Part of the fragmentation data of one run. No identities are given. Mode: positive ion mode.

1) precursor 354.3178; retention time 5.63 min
strong (>30%): 313.291 331.303 332.307
medium (5-30%): 77.005 80.946 95.016 102.042 111.062 113.076 117.071 121.063 128.101 129.090 131.087 135.080 141.108 145.100 147.082 149.101 232.201 295.284 315.294 332.813 349.313 350.314
weak (<5%): 78.003 93.034 97.100 107.052 163.112 178.122 257.213 281.248 314.288 329.295 331.248

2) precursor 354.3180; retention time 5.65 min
strong (>30%): 313.296 331.303 354.314
medium (5-30%): 75.025 77.007 78.997 80.948 96.015 99.059 100.117 117.072 127.095 131.087 162.099 163.068 205.195 275.236 293.272 295.280 308.104 313.242 314.314 314.378 332.311 333.306 349.310
weak (<5%): 209.083 227.132 285.038 296.284 302.890 331.218 336.201 338.352

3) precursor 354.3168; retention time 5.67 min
strong (>30%): 313.296 331.301 354.321
medium (5-30%): 75.025 77.019 79.001 80.946 87.028 101.043 103.058 111.060 113.080 113.122 117.071 147.081 153.104 162.903 185.142 189.003 211.185 251.099 274.222 275.235 290.850 295.283 302.771 308.987 314.291 315.293 327.269 332.310 352.300
weak (<5%): 95.014 139.070 251.129 309.315

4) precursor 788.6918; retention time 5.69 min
strong (>30%): 184.071
weak (<5%): 125.000 186.074 258.821 302.901 397.282 408.067 433.684 434.722 487.316 509.275 531.131 652.058 766.036 769.633 786.589

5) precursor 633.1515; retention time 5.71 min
strong (>30%): 373.099 633.152
medium (5-30%): 210.036 216.919 246.010 267.022 268.212 268.295 274.077 274.825 282.058 289.893 300.035 355.132 357.071 358.012 430.912 433.978 490.282 515.223 531.425 549.186 562.628 573.031 630.164 631.537

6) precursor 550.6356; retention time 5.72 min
strong (>30%): 550.629
medium (5-30%): 123.039 384.168 548.083
weak (<5%): 80.947 210.040 233.117 267.160 273.995 295.185 298.344 356.922 362.136 398.282 438.199 461.326 468.684 487.377 493.779 505.690 511.909 513.254

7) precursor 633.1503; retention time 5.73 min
strong (>30%): 633.149
medium (5-30%): 373.101
weak (<5%): 80.947 202.930 207.023 209.034 223.063 224.060 225.063 227.036 242.063 267.989 276.880 281.200 283.047 299.081 301.059 302.056 355.074 355.970 356.067 357.065 371.091 372.100 373.057 374.093 375.092 430.094 437.782 443.951 445.115 447.123 461.390 539.636 546.156 618.516

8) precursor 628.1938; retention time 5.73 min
strong (>30%): 223.063 355.066 356.075 371.100
medium (5-30%): 118.997 137.009 196.983 207.031 224.064 225.052 227.037 266.997 281.049 284.820 285.008 296.289 297.084 299.058 300.059 321.119 341.021 343.006 357.069 359.025 362.032 371.926 372.096 373.110 374.092 376.083 430.094 435.806 445.119 511.265 625.320 625.479

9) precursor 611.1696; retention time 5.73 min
strong (>30%): 355.068 357.065 371.103 372.094
medium (5-30%): 147.062 149.041 211.133 223.062 224.073 267.003 267.995 278.822 283.026 283.264 285.007 299.061 300.068 328.834 341.019 354.289 356.070 358.419 359.028 361.023 369.291 371.062 374.155 434.743 445.116 446.712 493.129 521.975 563.075 568.654 572.989 609.335

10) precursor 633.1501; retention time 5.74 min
strong (>30%): 633.151
medium (5-30%): 357.066 373.102
weak (<5%): 162.964 207.030 224.057 225.038 225.063 226.038 267.175 282.050 283.047 286.009 287.014 297.077 299.054 300.077 314.727 356.072 358.064 359.062 363.058 371.102 371.150 372.120 374.094 389.119 429.092 431.076 447.102 447.141 470.158 579.596 580.170 585.533 629.462

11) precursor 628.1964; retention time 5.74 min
strong (>30%): 223.062 355.068 356.067 357.067 371.098 372.105
medium (5-30%): 132.985 135.120 147.065 167.055 224.062 225.041 225.118 243.063 268.988 271.248 281.049 285.005 286.009 297.079 298.081 299.056 323.001 343.014 344.010 358.070 359.021 361.020 373.056 373.102 429.091 446.119 455.797 587.178 605.905 626.320

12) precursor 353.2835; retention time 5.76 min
strong (>30%): 313.293 331.304
medium (5-30%): 77.005 85.099 95.016 99.061 113.048 117.072 118.080 123.040 130.925 131.088 135.080 143.084 145.105 216.939 225.203 258.860 297.993 308.903 317.140 331.229 349.330 350.315 351.149
weak (<5%): 117.030 217.196 221.228 295.285 297.850 329.291 332.309

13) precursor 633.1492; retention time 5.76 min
strong (>30%): 633.148
medium (5-30%): 194.038 233.079 249.202 268.994 275.131 284.034 303.005 305.133 311.260 329.241 331.102 337.210 340.154 355.078 361.016 367.212 403.309 429.051 429.090 469.360 475.206 501.261 541.197 553.501 554.170 554.323 561.099 577.367 585.419 600.515 617.690 631.477 631.640
weak (<5%): 224.058 575.461

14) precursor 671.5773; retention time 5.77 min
strong (>30%): 671.576
medium (5-30%): 137.006 206.900 303.228 304.237 668.616
weak (<5%): 80.948 82.944 115.037 123.114 150.929 163.065 183.025 184.886 185.076 190.904 227.135 340.151 342.105 369.348 415.225 419.259 519.075 526.870 571.527 600.364 603.088 622.263 628.161 642.405 659.286 668.910 669.332 669.402

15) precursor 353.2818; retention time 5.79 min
strong (>30%): 313.288 331.302 353.280
medium (5-30%): 75.025 77.008 87.027 95.016 97.097 99.064 127.092 129.074 131.089 132.089 135.080 141.106 147.081 149.100 159.118 167.130 179.106 205.162 222.192 239.208 265.813 289.259 293.257 295.278 310.306 314.289 332.276 332.307 335.190 349.305 350.319 351.127 351.153

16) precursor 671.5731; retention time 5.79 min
strong (>30%): 671.580
medium (5-30%): 80.950 82.945 137.130 141.165 159.116 195.064 227.194 259.249 281.840 283.874 303.230 367.239 369.371 508.041 537.123 586.651 604.536 610.038 611.424 623.768 624.102 631.505 646.559 646.595 668.407 668.470 669.354 669.519
weak (<5%): 377.176 427.202 602.937 627.275

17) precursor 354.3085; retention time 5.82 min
strong (>30%): 313.288 331.301
medium (5-30%): 77.004 96.017 97.047 113.077 117.078 125.131 131.090 195.211 209.216 275.244 295.281 314.297 329.291 332.264 332.309 334.874 339.137 349.310
weak (<5%): 103.056 118.949 149.095 200.860 203.215 236.876 263.236 349.201 350.305 352.164 352.356

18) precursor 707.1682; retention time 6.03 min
strong (>30%): 707.173
medium (5-30%): 355.078 371.111 373.113 428.849 429.087 694.641 705.530
weak (<5%): 90.974 150.065 190.904 218.914 223.057 225.040 233.898 266.989 286.010 300.057 342.015 342.774 360.037 417.925 431.086 432.100 446.081 448.111 450.065 502.682 505.103 563.632 572.752 642.655 644.011 672.812 695.393 698.737

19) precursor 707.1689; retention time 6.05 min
strong (>30%): 707.171
weak (<5%): 208.036 223.066 225.039 225.069 268.000 282.054 282.835 287.002 297.079 299.081 300.059 341.014 343.004 355.000 356.074 357.066 359.031 360.032 361.027 371.105 371.129 372.105 373.096 374.098 431.088 432.109 445.130 446.125 447.116 448.135 449.109 624.723 644.004 693.455 703.477

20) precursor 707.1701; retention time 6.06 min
strong (>30%): 707.170
weak (<5%): 80.949 223.064 225.039 225.062 232.057 235.160 260.252 268.855 284.042 297.086 340.058 340.994 355.068 356.072 357.073 358.067 369.346 371.099 372.105 373.102 374.089 392.106 425.223 425.727 429.087 429.859 431.073 432.087 444.961 445.115 447.116 476.431 520.156 521.137 704.071

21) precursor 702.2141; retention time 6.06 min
strong (>30%): 355.067 371.103 372.101 373.109 445.116
medium (5-30%): 206.987 207.033 216.926 223.069 224.064 266.992 268.008 268.995 281.050 282.053 283.009 283.044 285.011 287.019 297.077 298.982 299.061 341.017 356.066 359.025 367.795 374.104 429.056 429.091 430.089 446.121 447.125 491.664 560.507 688.583 699.522

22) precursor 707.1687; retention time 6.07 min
strong (>30%): 707.169
medium (5-30%): 356.074 357.066 371.102
weak (<5%): 100.106 109.104 150.928 208.031 242.854 247.179 256.818 296.097 297.077 299.090 300.067 360.030 361.017 369.353 373.103 375.081 401.735 417.035 429.072 432.089 440.776 477.955 481.141 481.246 525.098 531.812 603.693 616.470 644.028 645.033 662.801 705.482

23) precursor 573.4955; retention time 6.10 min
strong (>30%): 573.493
medium (5-30%): 139.976 151.982 176.045 213.979 248.201 268.739 288.973 290.912 292.793 299.296 339.164 364.870 370.714 372.250 383.237 386.384 387.711 409.754 428.294 436.304 449.052 476.834 479.750 480.979 481.091 501.071 506.024 531.052 531.839 553.283 570.397 570.451 571.260

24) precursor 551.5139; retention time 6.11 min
strong (>30%): 133.064 158.032 178.878 217.097 220.924 272.847 282.279 298.344 310.312 316.809 323.968 338.255 383.138 459.989 551.515
medium (5-30%): 188.929 196.112 208.910 251.131 262.014 279.185 284.281 296.250 296.334 299.307 319.789 351.174 353.073 391.244 442.758 479.789 494.565 507.815 531.372 548.048 548.632

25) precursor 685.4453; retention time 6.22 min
strong (>30%): 685.437
medium (5-30%): 190.904 206.899 295.001 302.798 325.272 327.937 335.043 342.771 349.896 354.990 387.976 401.732 462.682 476.812 498.297 511.926 518.397 536.672 540.779 596.660 625.281 625.362 652.233 660.911 669.502 681.440 682.550 683.532
weak (<5%): 303.070 507.020 545.343 683.434

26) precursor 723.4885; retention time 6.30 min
strong (>30%): 685.437 686.438
medium (5-30%): 551.334 607.391 608.387 663.449 687.447
weak (<5%): 205.084 251.960 264.172 277.231 287.785 309.134 340.318 341.804 352.328 352.790 353.795 417.808 495.248 496.276 497.275 529.052 578.584 587.138 624.352 645.491 656.135 661.993 664.447 664.519 665.460 669.027 678.437 685.365 685.916

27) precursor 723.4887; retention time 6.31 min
strong (>30%): 685.435 686.435
medium (5-30%): 495.259 551.330 552.336 607.392 663.456 664.446 687.448
weak (<5%): 212.857 216.926 236.963 239.742 267.056 284.809 302.823 340.349 378.286 381.294 383.140 386.826 398.320 411.074 417.799 427.110 439.312 440.208 441.200 473.986 488.803 496.250 585.532 608.386 665.378 704.445 720.887

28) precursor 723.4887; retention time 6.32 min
strong (>30%): 685.436 686.443
medium (5-30%): 495.264 607.389 663.457 664.460 687.448
weak (<5%): 107.965 195.103 199.093 206.893 258.887 263.883 327.078 369.766 384.136 385.148 439.203 448.874 454.097 496.269 551.325 552.320 553.338 579.087 608.345 608.394 663.340 666.461 685.316 686.375 687.404 688.909 703.445 711.837 721.519

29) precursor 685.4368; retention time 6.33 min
strong (>30%): 685.437

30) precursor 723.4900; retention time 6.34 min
strong (>30%): 685.436 686.440
medium (5-30%): 495.262 551.322 607.385 663.459 664.461 687.439
weak (<5%): 439.196 440.199 552.332 608.389 609.399 703.449

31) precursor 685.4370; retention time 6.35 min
strong (>30%): 685.437

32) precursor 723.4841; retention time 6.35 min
strong (>30%): 685.435 686.440
medium (5-30%): 607.394 608.400 663.459 664.448 687.444
weak (<5%): 439.206 440.199 441.207 495.260 496.268 497.277 551.260 551.328 552.324 563.597 665.463 666.466

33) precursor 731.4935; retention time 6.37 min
strong (>30%): 686.438 687.445
medium (5-30%): 96.921 191.977 346.846 393.802 398.727 438.204 502.814 559.792 586.192 688.455 693.421 729.523
weak (<5%): 256.832 287.257 312.952 352.301 369.348 489.017 496.265 505.133 551.331 559.722 575.610 617.413 634.400 647.417 647.619 663.463 679.391 686.670 687.232 689.011 727.500 729.447

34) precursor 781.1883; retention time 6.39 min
strong (>30%): 781.186
medium (5-30%): 299.064 355.068 356.076 371.101 372.104 446.117 447.117
weak (<5%): 75.029 117.063 124.085 159.060 167.054 200.951 223.067 224.065 283.890 297.076 357.070 359.028 360.025 361.021 373.104 375.107 391.119 404.709 445.120 448.120 449.119 503.110 505.106 520.134 522.167 615.727 663.445 762.915

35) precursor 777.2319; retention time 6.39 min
strong (>30%): 355.070 356.069 371.100 372.099 429.086 445.121
medium (5-30%): 149.041 151.042 167.054 169.051 223.061 225.059 266.997 281.049 285.006 286.011 287.012 297.079 299.064 300.060 330.950 341.020 357.059 357.085 358.050 359.027 360.022 361.029 373.104 389.114 430.093 431.088 446.122 447.117 503.105 505.088

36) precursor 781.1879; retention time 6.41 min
strong (>30%): 781.190
medium (5-30%): 300.061 355.071 356.073 371.092 372.103 373.092 448.116
weak (<5%): 124.086 184.070 223.060 225.059 267.001 281.056 282.048 286.007 287.005 297.078 299.077 301.062 357.067 359.023 362.026 374.098 375.072 415.030 429.085 430.079 431.092 432.085 445.120 446.117 447.109 504.108 521.136 778.242

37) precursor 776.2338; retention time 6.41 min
strong (>30%): 223.065 355.068 371.100 372.100 429.086 445.117
medium (5-30%): 149.044 267.001 268.986 270.002 281.050 282.048 285.005 297.085 299.057 300.062 302.066 341.012 342.012 356.076 357.070 358.078 359.027 360.026 373.100 415.039 417.021 430.087 432.081 445.040 446.127 447.121 503.112 504.111 519.134 776.235

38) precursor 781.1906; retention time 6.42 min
strong (>30%): 781.187
medium (5-30%): 355.067 356.070 357.067 371.101 372.098 373.097 446.121
weak (<5%): 124.086 223.060 223.086 224.064 225.056 241.097 266.995 281.052 282.047 283.283 297.084 299.058 343.009 358.065 361.023 371.068 374.102 430.092 431.080 445.124 447.122 448.120 504.114 505.106 520.147 663.458 721.484 730.154

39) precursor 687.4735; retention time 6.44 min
strong (>30%): 685.436

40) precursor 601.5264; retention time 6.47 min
strong (>30%): 601.525
medium (5-30%): 140.070 150.103 194.995 197.983 222.857 228.998 233.106 247.009 267.020 268.846 276.799 317.202 322.795 342.781 347.040 359.991 362.769 365.883 371.150 371.229 383.339 389.765 431.103 435.022 484.719 519.267 531.307 542.493 557.497 562.968 582.458 598.453 598.514 599.535

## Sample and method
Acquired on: maXis
Run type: blank
Data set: DrugMetabolism
